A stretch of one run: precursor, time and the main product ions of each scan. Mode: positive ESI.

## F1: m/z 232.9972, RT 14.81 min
strong (>30%): 150.9689 173.9793 191.9712 209.9756
medium (5-30%): 97.0976 98.9757 110.9501 142.9518 170.0259 172.0951 172.9758 173.0954 173.9615 175.0557 190.9650 192.9761 203.9841 208.9777

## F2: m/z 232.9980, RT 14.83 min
strong (>30%): 173.9605 191.9726
medium (5-30%): 102.1343 128.9887 131.0010 132.9619 150.9346 150.9672 161.0237 173.9843 190.9489 190.9719 190.9951 192.9415 192.9924 208.9636 209.9776 232.9964

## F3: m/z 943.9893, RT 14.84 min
strong (>30%): 943.9820
medium (5-30%): 185.0434 450.0471 505.0102 510.6810 551.0126 664.5632 682.1168 685.2864 693.9300 695.6707 703.5668 715.6448 733.7026 794.4887 817.0050 817.4614 841.4749

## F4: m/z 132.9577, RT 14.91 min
strong (>30%): 86.0961 90.9447 101.0596 108.9565 114.9489 132.9553
medium (5-30%): 88.0230 107.0229 121.9580 123.0033

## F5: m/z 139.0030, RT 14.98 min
strong (>30%): 98.9748 139.0029
medium (5-30%): 78.9877 96.9956 97.9938 108.9541 111.9654 115.0898 116.9844 117.9806 118.9414 120.9858 126.9610 137.0376

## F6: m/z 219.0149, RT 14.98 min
strong (>30%): 98.9752 158.9999 217.1005
medium (5-30%): 116.9880 117.9704 130.9969 134.9642 134.9946 148.9780 150.9677 155.9691 159.9456 175.9740 177.0058 193.0046 193.9764 194.9517 195.0161

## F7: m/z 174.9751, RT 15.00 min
strong (>30%): 98.9759 111.9837 132.9588 142.9533 150.9679 155.9745
medium (5-30%): 90.9466 97.1093 100.9420 116.0669 116.9827 129.9934 143.9530 149.9438 149.9613 152.9750 157.9762 168.9840

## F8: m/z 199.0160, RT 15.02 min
strong (>30%): 98.9774 155.9773 173.9883
medium (5-30%): 90.9484 100.9454 111.9864 116.9886 131.9968 132.9605 134.9986 142.9550 150.9708 156.9786 157.9768 158.9962 174.9895 175.9883 195.0191

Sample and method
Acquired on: maXis
Run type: pooled QC
Dataset: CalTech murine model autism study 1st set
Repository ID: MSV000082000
